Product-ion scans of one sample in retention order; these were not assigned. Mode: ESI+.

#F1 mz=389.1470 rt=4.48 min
Mz = [108.073, 114.090, 131.077, 151.045, 161.057, 180.102, 185.137, 193.045, 210.149, 212.029, 224.155, 228.095, 239.160, 303.042, 305.173, 307.133, 307.169, 320.200, 331.173, 349.120, 371.252, 372.186];
i = [518, 407, 444, 611, 389, 500, 426, 999, 463, 444, 555, 444, 389, 444, 500, 999, 703, 407, 777, 407, 870, 629];

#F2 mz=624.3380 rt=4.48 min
Mz = [111.063, 114.090, 129.102, 193.055, 292.113, 412.892, 416.132, 422.879, 437.716, 437.763, 442.263, 461.068, 468.771, 506.973, 525.275, 532.270, 543.082, 564.177, 565.296, 572.130, 584.980, 591.236];
i = [289, 241, 241, 253, 277, 253, 626, 289, 541, 289, 421, 313, 253, 289, 253, 951, 999, 253, 301, 313, 253, 253];

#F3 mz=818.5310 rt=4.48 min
Mz = [405.724, 420.439, 451.825, 457.121, 509.825, 538.088, 568.157, 585.222, 594.096, 610.125, 614.693, 652.240, 665.833, 670.301, 689.093, 730.384, 732.645, 759.469, 761.022, 776.777, 788.396, 789.275];
i = [426, 370, 370, 444, 444, 666, 518, 463, 999, 370, 463, 426, 740, 426, 685, 574, 925, 463, 481, 407, 721, 666];

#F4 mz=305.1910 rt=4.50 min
Mz = [53.037, 77.035, 92.954, 95.061, 108.975, 121.078, 135.087, 147.125, 168.102, 176.151, 177.135, 177.147, 187.122, 187.133, 205.131, 205.140, 206.131, 206.137, 216.083, 219.052, 224.096, 288.195];
i = [64, 57, 102, 130, 84, 230, 91, 91, 95, 60, 266, 150, 141, 153, 999, 671, 64, 124, 91, 62, 71, 86];

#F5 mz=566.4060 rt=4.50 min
Mz = [86.103, 174.059, 246.022, 301.084, 309.218, 325.991, 341.114, 341.242, 361.105, 383.954, 413.813, 433.048, 435.335, 436.325, 506.166, 507.095, 519.375, 520.046, 548.398, 548.429, 549.400, 549.439];
i = [471, 211, 148, 381, 164, 137, 238, 301, 143, 254, 248, 148, 211, 222, 174, 159, 148, 143, 499, 999, 248, 381];

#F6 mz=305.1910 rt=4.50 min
Mz = [67.962, 83.084, 83.094, 95.060, 105.069, 107.056, 121.077, 131.039, 133.082, 139.016, 177.138, 183.071, 187.123, 204.952, 205.129, 205.140, 206.141, 218.994, 221.785, 223.154, 228.073, 288.210];
i = [103, 130, 168, 85, 144, 146, 112, 85, 81, 79, 702, 126, 135, 88, 834, 999, 141, 159, 76, 141, 74, 88];

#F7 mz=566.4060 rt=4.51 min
Mz = [163.037, 226.190, 228.157, 287.101, 308.110, 336.248, 341.144, 341.248, 412.070, 427.707, 435.309, 435.344, 479.146, 506.333, 513.173, 526.817, 531.424, 548.404, 548.425, 549.228, 549.411, 549.434];
i = [80, 122, 87, 84, 87, 151, 84, 138, 87, 216, 135, 161, 116, 154, 151, 90, 116, 367, 999, 116, 184, 397];

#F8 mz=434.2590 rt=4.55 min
Mz = [109.101, 134.054, 142.095, 147.065, 223.071, 223.150, 233.134, 252.206, 274.882, 292.224, 304.081, 306.178, 335.186, 357.102, 372.250, 373.195, 374.220, 375.187, 377.220, 391.304, 394.111, 399.044];
i = [144, 189, 170, 157, 170, 150, 163, 157, 163, 189, 150, 999, 359, 170, 196, 157, 170, 242, 222, 144, 144, 157];

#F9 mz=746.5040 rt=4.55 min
Mz = [183.152, 286.117, 301.080, 303.160, 459.158, 473.206, 498.168, 524.156, 540.420, 557.553, 567.909, 575.105, 581.071, 602.582, 637.101, 655.830, 662.350, 714.268, 714.823, 714.924, 740.980, 746.506];
i = [58, 49, 45, 38, 62, 90, 49, 64, 43, 145, 45, 79, 51, 53, 41, 56, 128, 45, 43, 51, 70, 999];

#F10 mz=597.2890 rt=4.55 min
Mz = [112.113, 160.070, 192.064, 234.086, 279.096, 311.182, 311.196, 339.234, 340.155, 351.315, 355.245, 362.093, 422.058, 449.028, 449.417, 457.175, 470.076, 480.037, 526.341, 531.100, 535.186, 580.401];
i = [489, 591, 530, 469, 510, 816, 591, 449, 999, 857, 510, 469, 694, 530, 469, 632, 449, 449, 591, 510, 510, 469];

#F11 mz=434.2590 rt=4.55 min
Mz = [91.061, 127.078, 207.070, 223.200, 235.148, 236.092, 239.943, 268.149, 272.075, 290.116, 291.161, 294.999, 325.043, 327.147, 330.138, 347.132, 353.135, 357.714, 361.255, 362.245, 371.100, 387.174];
i = [881, 529, 617, 999, 397, 367, 544, 529, 411, 382, 470, 382, 411, 573, 397, 426, 500, 382, 470, 382, 588, 441];

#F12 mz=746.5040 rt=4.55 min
Mz = [116.069, 137.055, 149.077, 232.060, 269.153, 277.121, 310.149, 410.073, 422.222, 447.093, 469.153, 515.134, 537.247, 612.065, 623.302, 649.655, 658.171, 672.259, 693.935, 703.453, 729.557, 730.336];
i = [627, 465, 999, 465, 465, 859, 859, 488, 720, 836, 604, 488, 766, 511, 674, 511, 696, 558, 488, 534, 534, 488];

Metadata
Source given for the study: cover crops
Preparation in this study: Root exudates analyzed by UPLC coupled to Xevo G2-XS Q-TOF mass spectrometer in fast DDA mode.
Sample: material: root exudate
Title: CoverCrop RootExudates LCMS/MS DDA
Keywords: cover crops
